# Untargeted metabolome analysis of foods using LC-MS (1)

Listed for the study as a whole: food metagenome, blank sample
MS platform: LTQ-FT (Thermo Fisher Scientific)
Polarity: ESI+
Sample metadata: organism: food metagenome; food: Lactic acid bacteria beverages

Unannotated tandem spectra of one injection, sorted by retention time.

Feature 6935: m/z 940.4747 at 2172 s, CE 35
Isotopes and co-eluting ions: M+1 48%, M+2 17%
535.3960|10%
598.4055|9%
616.4044|41%
661.3070|8%
730.4267|19%
790.4086|15%
808.5128|26%
827.4758|11%
922.6203|28%
923.4864|100%

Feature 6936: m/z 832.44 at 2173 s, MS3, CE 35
581.0825|65%
586.3401|26%
605.3229|47%
622.4460|69%
650.3284|24%
667.5511|43%
668.4274|56%
685.4073|41%
814.4214|100%
815.5018|55%

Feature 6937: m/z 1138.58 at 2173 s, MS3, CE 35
535.2607|41%
808.5410|30%
814.4683|88%
922.5414|42%
928.4268|44%
1025.2716|33%
1103.5939|37%
1110.5027|32%
1120.5424|100%
1121.7316|74%

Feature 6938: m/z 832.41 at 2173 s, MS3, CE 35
475.3146|32%
484.1688|59%
581.3604|41%
622.3655|35%
650.3440|50%
667.5009|52%
668.4503|45%
779.3509|40%
814.0214|40%
814.7275|100%

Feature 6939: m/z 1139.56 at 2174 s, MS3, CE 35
814.4299|70%
815.4662|100%
911.8109|22%
927.3748|20%
928.6654|19%
929.4283|29%
1026.6086|31%
1120.8879|49%
1121.5812|49%
1122.5632|33%

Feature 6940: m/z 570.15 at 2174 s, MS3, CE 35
331.2333|15%
496.4968|13%
513.2964|29%
513.9009|17%
535.2965|49%
536.3560|12%
547.3938|22%
552.0739|33%
561.1363|100%
561.9185|19%

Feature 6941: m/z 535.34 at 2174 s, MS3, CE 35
211.0818|6%
212.0691|9%
324.2742|19%
325.2607|17%
405.2059|8%
422.1594|67%
449.2650|4%
490.2725|7%
507.4504|68%
518.4019|100%

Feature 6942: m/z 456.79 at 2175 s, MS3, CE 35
244.9986|35%
418.1995|47%
428.9156|54%
432.9911|32%
435.0688|48%
436.8062|22%
438.6147|82%
440.7724|65%
441.4908|19%
444.8542|100%

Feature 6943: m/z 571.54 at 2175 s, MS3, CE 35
499.6146|3%
526.4893|3%
532.6410|3%
535.9475|4%
538.5790|55%
544.7097|15%
553.4825|100%
554.5577|4%
562.4974|7%

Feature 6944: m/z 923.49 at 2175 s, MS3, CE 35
325.4061|51%
382.3980|69%
535.3434|52%
581.4207|56%
599.5453|69%
644.6450|46%
696.5212|54%
713.4560|100%
810.7435|59%
905.5571|72%

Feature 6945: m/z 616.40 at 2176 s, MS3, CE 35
211.3612|19%
262.2952|10%
406.3694|25%
438.0248|16%
448.3609|16%
466.2713|13%
484.4162|40%
581.0268|15%
598.4011|53%
599.3720|100%

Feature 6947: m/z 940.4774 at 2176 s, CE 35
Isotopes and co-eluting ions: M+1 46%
535.4177|10%
592.3880|8%
616.3504|37%
730.5316|20%
790.4442|16%
791.4951|8%
808.4967|26%
827.3926|11%
922.4854|20%
923.6159|100%

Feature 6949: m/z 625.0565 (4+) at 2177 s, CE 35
584.7598|22%
674.0126|17%
739.9776|27%
746.0415|100%
779.4645|20%
1927.5330|14%
1974.6746|16%
1990.6757|15%
1994.0250|18%
1996.1166|19%

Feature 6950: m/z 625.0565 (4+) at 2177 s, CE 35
584.5471|26%
673.9488|23%
691.7981|11%
733.8011|17%
739.8729|57%
745.8963|100%
779.0761|17%
1923.1971|13%
1926.0062|12%
1951.1815|19%

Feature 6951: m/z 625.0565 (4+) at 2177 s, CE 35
584.8724|32%
674.0888|15%
740.1823|36%
746.1227|100%
779.3369|15%
1948.2838|13%
1969.9774|13%
1974.8085|14%
1976.9886|51%
1997.3087|40%

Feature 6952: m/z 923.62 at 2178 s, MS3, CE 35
462.3676|33%
580.8298|18%
597.6979|20%
599.2679|100%
616.5486|15%
713.5007|34%
790.4439|21%
810.6093|32%
905.5323|57%
906.5082|36%

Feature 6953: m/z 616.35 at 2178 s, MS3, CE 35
182.9965|28%
244.0153|47%
256.0463|26%
371.1782|21%
448.4588|42%
464.0193|12%
466.2147|100%
484.1542|43%
598.0461|29%
599.2817|65%

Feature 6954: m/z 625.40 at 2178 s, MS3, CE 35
263.1976|99%
559.5226|100%

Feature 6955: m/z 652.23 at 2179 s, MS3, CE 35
516.7985|65%
583.1997|92%
602.6741|100%
611.4491|93%

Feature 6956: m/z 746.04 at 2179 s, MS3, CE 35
638.1994|5%
663.9145|68%
674.1287|100%
679.9230|10%
685.9938|6%
709.9753|5%
712.0041|6%
722.0001|14%
728.0614|24%
733.8583|38%

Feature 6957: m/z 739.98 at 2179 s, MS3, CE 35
606.8254|25%
637.9492|17%
654.5087|6%
663.9099|48%
673.9835|100%
685.9743|8%
710.1647|11%
712.0391|8%
715.8864|7%
722.0949|51%

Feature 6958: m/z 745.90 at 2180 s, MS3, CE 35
663.8598|39%
667.8837|12%
673.9050|100%
679.6805|5%
685.9002|10%
691.8107|6%
711.8925|7%
721.9842|19%
728.1976|16%
734.0818|16%

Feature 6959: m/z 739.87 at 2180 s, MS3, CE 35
632.1774|8%
663.6506|14%
664.2808|13%
668.0186|16%
673.9279|100%
678.8130|11%
712.1636|11%
717.8141|11%
722.0108|27%
727.8741|44%

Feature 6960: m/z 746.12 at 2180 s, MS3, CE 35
663.9998|71%
673.8865|100%
674.6092|24%
679.9006|9%
686.2733|8%
691.8671|7%
699.8972|8%
722.1381|7%
727.9796|21%
734.0167|48%

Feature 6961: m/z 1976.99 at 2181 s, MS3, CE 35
1781.4148|53%
1850.0815|48%
1871.8467|32%
1887.4990|57%
1903.7820|31%
1906.5618|47%
1958.9980|100%
1960.5188|43%
1961.9260|32%
1964.3611|57%

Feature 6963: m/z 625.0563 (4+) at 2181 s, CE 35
584.7339|17%
664.0675|8%
673.9922|28%
692.1585|10%
733.9088|16%
739.9123|52%
746.0099|100%
779.2563|17%
1960.1039|8%
1979.6871|10%

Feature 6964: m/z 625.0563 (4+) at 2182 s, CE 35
263.1603|9%
584.6907|26%
674.1674|21%
692.0059|15%
733.9896|10%
740.1234|66%
745.9550|100%
746.6248|19%
779.3476|20%
1987.0985|22%

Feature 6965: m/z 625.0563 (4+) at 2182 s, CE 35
663.9556|14%
673.9521|26%
733.8998|21%
739.8270|52%
745.8751|100%
778.9727|10%
1913.4192|14%
1938.8074|28%
1968.7433|10%
1996.5359|11%

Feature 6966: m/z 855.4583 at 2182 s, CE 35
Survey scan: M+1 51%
397.2894|3%
496.3505|4%
610.4265|7%
624.7789|3%
625.3918|11%
642.3685|100%
692.2774|7%
709.5134|23%
821.3918|30%
838.3974|65%

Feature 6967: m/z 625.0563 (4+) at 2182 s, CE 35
263.1280|10%
584.8641|21%
674.0363|16%
733.8631|14%
734.6799|10%
739.7385|17%
740.3577|35%
746.1591|100%
779.5106|14%
1999.7722|13%

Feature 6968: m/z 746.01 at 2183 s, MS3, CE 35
638.1703|8%
663.8793|49%
673.9658|100%
685.9761|7%
692.1788|7%
715.9398|10%
721.8692|13%
727.7971|21%
728.4252|6%
733.9024|28%

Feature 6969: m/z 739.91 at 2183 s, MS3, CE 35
597.1584|17%
663.8964|68%
668.0538|45%
673.9669|100%
674.6353|15%
685.8744|86%
699.7523|26%
702.1594|19%
722.1838|50%
728.0712|44%

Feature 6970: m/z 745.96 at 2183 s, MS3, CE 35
638.1239|6%
664.0250|40%
674.0457|100%
685.9986|9%
710.0784|6%
711.7926|6%
718.0589|5%
721.8598|14%
727.9078|24%
733.9286|25%

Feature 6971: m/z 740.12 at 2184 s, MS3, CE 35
637.9370|30%
664.0300|58%
668.1068|9%
673.8953|100%
674.5524|35%
685.9703|24%
712.0466|26%
722.0742|36%
722.7003|9%
728.0831|44%

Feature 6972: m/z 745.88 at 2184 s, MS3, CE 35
663.8606|33%
664.7359|4%
667.9156|6%
673.8954|100%
685.7530|4%
699.9872|4%
712.0281|9%
721.8496|16%
727.9049|25%
733.8788|32%

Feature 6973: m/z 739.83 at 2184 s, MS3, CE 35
638.0018|46%
664.3608|33%
673.9100|100%
700.1461|18%
712.0626|11%
714.6074|9%
718.1699|32%
721.8264|35%
722.4300|15%
727.9419|26%

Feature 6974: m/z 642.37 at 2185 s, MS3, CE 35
284.1873|8%
397.1746|13%
468.2490|10%
478.3787|13%
494.2715|5%
496.3580|58%
508.2357|13%
597.3034|5%
607.4313|17%
625.3480|100%

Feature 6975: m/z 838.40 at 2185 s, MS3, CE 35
369.1482|7%
397.1369|7%
579.1689|9%
625.4023|14%
722.2526|20%
739.2158|11%
776.1603|9%
810.5004|11%
820.5982|32%
821.5048|100%

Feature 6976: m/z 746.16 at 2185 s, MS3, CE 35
664.0878|46%
674.0609|100%
685.9248|6%
692.1732|6%
718.1887|10%
722.1088|20%
727.7693|12%
728.4109|19%
733.8503|22%
734.4851|8%

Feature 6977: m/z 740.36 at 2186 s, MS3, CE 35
658.4711|18%
664.2331|23%
674.0563|100%
700.2102|18%
706.2198|12%
711.5289|11%
712.2160|15%
718.4676|15%
722.0675|77%
728.2294|21%

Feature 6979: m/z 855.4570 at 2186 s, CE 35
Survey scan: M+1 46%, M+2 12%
496.4031|3%
610.4830|12%
625.4769|11%
642.3921|100%
692.4865|6%
709.4257|26%
820.8156|7%
821.5079|28%
837.9347|13%
838.5781|51%

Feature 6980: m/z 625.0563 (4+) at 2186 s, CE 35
263.1026|11%
673.8373|10%
733.9855|26%
740.0002|66%
746.0258|100%
779.2856|11%
1968.7795|11%
1973.7052|10%
1990.7084|49%
1997.0354|12%

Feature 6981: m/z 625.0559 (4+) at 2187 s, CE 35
263.0969|14%
663.9001|10%
673.9548|18%
702.8704|9%
728.1700|11%
734.1155|23%
740.0912|82%
745.9915|100%
746.6335|23%
1991.4885|12%

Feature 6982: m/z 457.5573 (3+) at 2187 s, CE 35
356.1204|10%
378.9133|27%
434.1562|7%
441.0039|5%
442.8752|100%
445.8028|37%
469.0851|16%
499.5987|23%
563.9982|7%
597.2726|4%

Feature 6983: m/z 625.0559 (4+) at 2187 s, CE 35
263.1549|8%
673.8781|13%
727.8493|11%
733.8068|19%
739.9025|54%
745.8707|100%
1949.9935|15%
1988.0612|9%
1992.5814|14%
1999.2883|18%

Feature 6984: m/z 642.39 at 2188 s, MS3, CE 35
284.1451|6%
369.3363|3%
397.3401|14%
468.3622|8%
478.3898|11%
496.3639|45%
508.2454|18%
597.3000|4%
607.3201|15%
625.3253|100%

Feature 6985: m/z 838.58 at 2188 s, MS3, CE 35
496.3790|5%
607.1909|6%
625.3774|10%
721.4680|6%
722.3654|11%
739.2957|6%
803.4230|6%
810.4353|9%
820.9133|36%
821.5383|100%

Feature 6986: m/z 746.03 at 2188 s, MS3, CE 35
663.9609|42%
673.9717|100%
686.1086|8%
692.0262|10%
699.9808|10%
711.8860|10%
717.9307|10%
722.0795|13%
727.9962|38%
734.0005|58%

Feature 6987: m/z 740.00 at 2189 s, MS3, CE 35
663.8965|47%
667.9398|24%
674.0268|100%
685.9367|29%
699.7659|18%
710.0008|11%
712.1216|15%
716.0851|13%
721.9706|84%
727.9049|59%

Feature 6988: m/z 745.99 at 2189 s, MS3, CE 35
638.0458|11%
663.9906|47%
668.2164|8%
674.0239|100%
710.0038|14%
712.1409|28%
717.9188|11%
722.0427|27%
727.9711|50%
733.9401|64%

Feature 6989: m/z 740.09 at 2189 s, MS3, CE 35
637.8681|23%
663.7841|39%
664.6600|29%
673.9222|100%
700.1070|20%
710.3964|25%
711.9758|42%
716.3123|18%
722.0048|68%
728.3726|22%

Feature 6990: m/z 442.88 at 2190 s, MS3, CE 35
434.1474|100%
434.9033|16%

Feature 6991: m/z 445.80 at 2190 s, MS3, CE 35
337.9019|7%
356.3314|6%
374.9405|4%
378.7324|49%
379.3805|12%
405.1998|4%
419.9161|4%
423.2287|32%
434.0028|100%
434.8220|6%

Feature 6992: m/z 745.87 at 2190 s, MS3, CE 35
664.0616|33%
673.8589|100%
685.8765|14%
699.9778|16%
710.1734|11%
712.2051|19%
717.8984|8%
721.9276|33%
727.9980|34%
734.0028|72%

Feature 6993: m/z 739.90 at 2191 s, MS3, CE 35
664.1119|35%
673.7914|89%
681.2563|9%
704.2413|9%
709.9177|35%
711.9176|48%
715.8832|29%
721.8821|100%
724.5135|12%
728.0851|33%

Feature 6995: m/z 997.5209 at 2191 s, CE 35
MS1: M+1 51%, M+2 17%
524.3856|8%
552.4519|8%
569.4789|49%
656.4325|43%
752.5177|10%
785.3112|8%
847.5243|20%
865.5421|100%
979.5142|11%
980.5696|9%

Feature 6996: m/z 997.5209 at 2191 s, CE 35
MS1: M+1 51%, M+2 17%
569.3606|59%
570.3870|12%
656.3718|50%
657.4574|13%
785.3425|11%
847.5101|19%
848.5587|11%
865.4980|100%
866.5009|40%
980.4449|15%

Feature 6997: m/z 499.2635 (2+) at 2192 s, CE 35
246.2205|7%
429.2539|36%
472.3531|8%
490.3626|10%
526.4188|6%
569.3691|67%
656.4068|10%
752.4262|35%
785.3663|6%
865.4719|100%

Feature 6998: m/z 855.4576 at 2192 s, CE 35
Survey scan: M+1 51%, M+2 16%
397.2012|2%
496.3983|4%
610.4921|8%
625.4554|11%
642.3958|100%
692.4321|5%
709.4547|18%
821.3311|28%
837.7641|4%
838.4549|58%

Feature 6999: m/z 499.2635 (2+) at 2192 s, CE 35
429.1982|42%
472.2924|7%
490.4983|18%
569.3510|66%
570.3901|15%
656.4659|16%
752.4263|31%
753.4163|10%
865.5372|100%
866.5615|34%

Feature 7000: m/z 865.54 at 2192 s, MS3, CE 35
437.1528|12%
536.3216|6%
623.3422|8%
649.5847|16%
681.3712|7%
732.4510|17%
734.2280|10%
752.5997|10%
837.4539|9%
847.4549|100%

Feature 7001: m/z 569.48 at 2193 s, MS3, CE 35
324.3885|2%
409.3412|5%
437.2571|28%
455.3743|7%
472.4066|12%
552.3436|100%

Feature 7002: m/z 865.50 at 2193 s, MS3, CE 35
437.3306|8%
649.5145|18%
681.4617|7%
732.4249|19%
734.4580|12%
752.3666|9%
760.4474|9%
778.6064|7%
837.4612|14%
847.5703|100%

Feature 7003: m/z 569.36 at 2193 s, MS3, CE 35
324.2919|4%
409.2365|6%
437.3241|22%
455.2774|7%
472.3818|8%
552.4265|100%

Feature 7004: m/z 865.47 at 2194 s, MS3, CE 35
437.3110|10%
536.4627|10%
605.3362|8%
649.4588|13%
732.5505|17%
734.4704|14%
752.4909|10%
760.4388|10%
837.4091|8%
847.4572|100%

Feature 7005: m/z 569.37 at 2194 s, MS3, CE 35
324.2394|5%
409.4435|9%
437.2991|24%
455.2626|12%
472.3781|5%
552.2950|100%

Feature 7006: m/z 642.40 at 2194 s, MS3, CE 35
284.2029|9%
365.1470|4%
397.2915|23%
468.3777|5%
478.3960|10%
496.3976|50%
508.2362|12%
597.4503|4%
607.3073|22%
625.4016|100%

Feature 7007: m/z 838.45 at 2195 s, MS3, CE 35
496.3209|6%
625.4160|5%
704.2850|3%
722.4243|14%
725.4939|4%
739.3229|4%
803.5372|7%
810.4103|7%
820.5069|13%
821.3954|100%

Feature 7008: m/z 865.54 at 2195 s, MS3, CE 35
536.2944|9%
605.1512|8%
649.5372|16%
718.3505|13%
732.5875|16%
734.3867|17%
752.4729|16%
829.5108|9%
837.3879|15%
847.5730|100%

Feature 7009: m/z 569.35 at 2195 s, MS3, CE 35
324.2249|8%
409.3591|10%
437.1995|19%
455.3281|11%
472.2896|8%
552.3151|100%

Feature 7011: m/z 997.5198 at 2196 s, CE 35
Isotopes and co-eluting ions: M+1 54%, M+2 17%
524.3324|9%
552.4279|8%
569.3640|57%
656.4415|45%
752.4545|9%
785.3501|11%
847.4874|24%
865.4875|100%
979.4772|12%
980.4529|10%

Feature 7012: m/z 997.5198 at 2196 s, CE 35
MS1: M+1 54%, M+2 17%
569.3529|55%
570.4250|11%
656.3829|42%
657.4552|11%
752.4246|9%
847.4468|21%
848.5450|9%
865.4818|100%
866.5052|33%
980.4111|14%

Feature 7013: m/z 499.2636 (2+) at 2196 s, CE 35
246.1190|8%
429.2940|37%
472.3828|6%
490.3598|19%
569.3699|72%
656.3810|11%
752.4214|33%
785.4335|6%
847.5544|8%
865.4680|100%

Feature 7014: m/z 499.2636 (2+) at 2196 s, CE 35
429.2620|43%
472.3758|10%
490.5085|27%
569.3555|75%
570.4600|21%
656.5761|17%
752.3844|40%
753.3951|11%
865.4758|100%
866.5346|48%

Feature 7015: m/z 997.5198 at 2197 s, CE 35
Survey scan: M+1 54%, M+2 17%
569.3845|28%
570.4044|48%
571.4576|23%
656.4215|17%
657.4073|36%
658.4996|21%
849.4813|24%
866.5565|74%
867.5725|100%
981.5684|23%

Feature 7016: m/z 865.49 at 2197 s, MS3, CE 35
437.3226|9%
536.4165|8%
605.2568|9%
635.3696|11%
649.4321|18%
732.4218|17%
734.3671|10%
760.5839|7%
837.4506|12%
847.4717|100%

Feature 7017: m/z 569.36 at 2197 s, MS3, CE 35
306.2393|2%
324.2871|4%
340.2737|3%
409.4514|8%
437.3165|22%
454.9005|4%
455.5706|7%
472.3796|7%
551.7282|5%
552.3492|100%

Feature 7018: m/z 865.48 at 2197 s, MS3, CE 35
437.3463|7%
536.3615|9%
605.3281|8%
649.5307|18%
732.5027|17%
734.4835|13%
752.4166|13%
760.4281|11%
837.3643|9%
847.5391|100%

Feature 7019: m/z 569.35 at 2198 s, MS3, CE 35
324.3171|5%
409.2412|7%
437.3022|28%
455.3600|11%
472.3983|8%
552.3397|100%
553.3801|2%

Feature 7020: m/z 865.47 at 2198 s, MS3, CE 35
324.1746|5%
437.2844|6%
536.3000|10%
649.4380|11%
732.4875|15%
734.4311|11%
752.5554|12%
760.3981|7%
837.5170|11%
847.5548|100%

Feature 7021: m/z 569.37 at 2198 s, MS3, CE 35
324.1694|9%
340.2227|3%
409.3498|10%
437.3018|32%
455.2937|8%
472.3282|4%
551.2910|2%
552.3722|100%

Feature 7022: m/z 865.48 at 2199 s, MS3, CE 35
437.3957|12%
635.1995|6%
649.3853|11%
732.4926|20%
734.4228|12%
752.5292|9%
760.4142|10%
778.5600|10%
837.4824|9%
847.5331|100%

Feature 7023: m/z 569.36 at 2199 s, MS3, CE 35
324.2552|5%
340.1690|3%
409.3875|6%
437.2153|23%
455.3243|9%
472.4156|6%
551.2310|3%
552.4233|100%
553.4922|2%

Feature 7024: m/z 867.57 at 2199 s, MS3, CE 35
637.2976|8%
649.5712|4%
650.5391|7%
651.4928|20%
734.3667|15%
736.4690|13%
738.6025|4%
754.5007|13%
839.4232|8%
849.4767|100%

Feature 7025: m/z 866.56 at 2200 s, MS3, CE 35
649.4623|7%
650.4905|11%
668.4913|5%
733.3879|12%
735.4417|9%
753.1218|5%
761.5245|6%
830.6096|5%
838.3940|6%
848.4377|100%

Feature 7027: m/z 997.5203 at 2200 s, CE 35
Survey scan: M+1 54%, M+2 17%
524.3126|6%
552.4796|7%
569.4672|48%
656.3671|40%
752.3770|8%
785.3062|10%
847.4739|23%
865.4886|100%
979.5287|10%
980.5173|8%

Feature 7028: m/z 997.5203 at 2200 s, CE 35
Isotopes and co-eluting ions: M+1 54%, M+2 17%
569.3951|55%
570.4587|10%
656.3991|46%
657.4797|9%
785.3472|9%
847.4781|21%
865.4729|100%
866.4872|30%
979.6265|13%
980.5464|12%

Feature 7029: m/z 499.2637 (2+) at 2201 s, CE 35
246.1741|7%
429.2118|39%
472.2847|10%
490.2955|9%
569.3676|68%
656.3891|13%
752.4190|37%
785.2474|7%
847.4058|6%
865.5261|100%

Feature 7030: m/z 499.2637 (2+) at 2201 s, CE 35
429.2231|49%
472.3865|9%
490.5075|20%
569.3752|70%
570.4657|18%
656.3850|14%
752.3909|35%
753.3903|14%
865.5140|100%
866.5762|33%

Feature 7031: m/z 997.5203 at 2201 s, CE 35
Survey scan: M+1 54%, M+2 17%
569.3550|36%
570.4366|49%
656.3755|26%
657.4048|42%
848.5188|24%
865.9022|41%
866.5677|100%
867.5013|48%
980.5442|17%
981.4594|20%

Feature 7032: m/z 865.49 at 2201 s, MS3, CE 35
437.2864|7%
536.4729|11%
605.3369|7%
649.3760|16%
732.3412|19%
734.3990|15%
760.4661|7%
829.4768|8%
837.4943|8%
847.5402|100%

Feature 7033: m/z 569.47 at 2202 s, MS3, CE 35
324.2334|6%
340.2504|3%
409.3652|13%
437.2820|24%
455.2628|10%
472.3105|7%
552.3045|100%

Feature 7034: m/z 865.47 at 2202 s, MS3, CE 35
437.2989|9%
536.3735|9%
605.5385|8%
649.4496|13%
732.4119|17%
734.4157|14%
752.5193|9%
760.4533|8%
837.3772|12%
847.4891|100%

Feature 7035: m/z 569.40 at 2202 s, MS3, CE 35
324.2268|7%
409.3708|8%
437.3065|23%
455.2781|7%
472.3701|4%
552.3513|100%
553.3719|6%

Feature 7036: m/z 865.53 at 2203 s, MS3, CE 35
536.2753|11%
605.3436|8%
649.5063|15%
732.4560|19%
734.4312|14%
752.5707|16%
760.3787|10%
829.5938|7%
837.5357|13%
847.4761|100%

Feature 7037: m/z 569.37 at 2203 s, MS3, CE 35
324.2825|6%
409.4194|9%
437.2578|25%
454.7925|2%
455.4449|7%
472.4539|9%
552.3429|100%

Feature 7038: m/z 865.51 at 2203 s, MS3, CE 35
437.2538|7%
536.4105|7%
635.4161|8%
649.5753|14%
732.4141|22%
734.2846|11%
736.2844|6%
760.4022|8%
837.4697|12%
847.5281|100%

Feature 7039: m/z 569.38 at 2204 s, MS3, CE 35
195.1880|3%
324.2298|8%
340.1436|4%
409.2335|12%
437.3066|29%
455.3658|7%
472.3411|4%
551.8387|10%
552.4395|100%
553.3461|7%

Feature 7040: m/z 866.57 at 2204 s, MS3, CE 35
606.4401|6%
636.2570|6%
649.5300|7%
650.5075|15%
733.5997|10%
735.5479|10%
737.4168|6%
753.5005|11%
838.5612|7%
848.5699|100%

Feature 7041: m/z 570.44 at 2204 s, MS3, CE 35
324.1539|5%
325.3149|4%
410.3529|6%
437.3005|6%
438.3574|21%
455.2169|3%
456.3624|8%
473.2015|6%
553.2984|100%
554.3647|11%
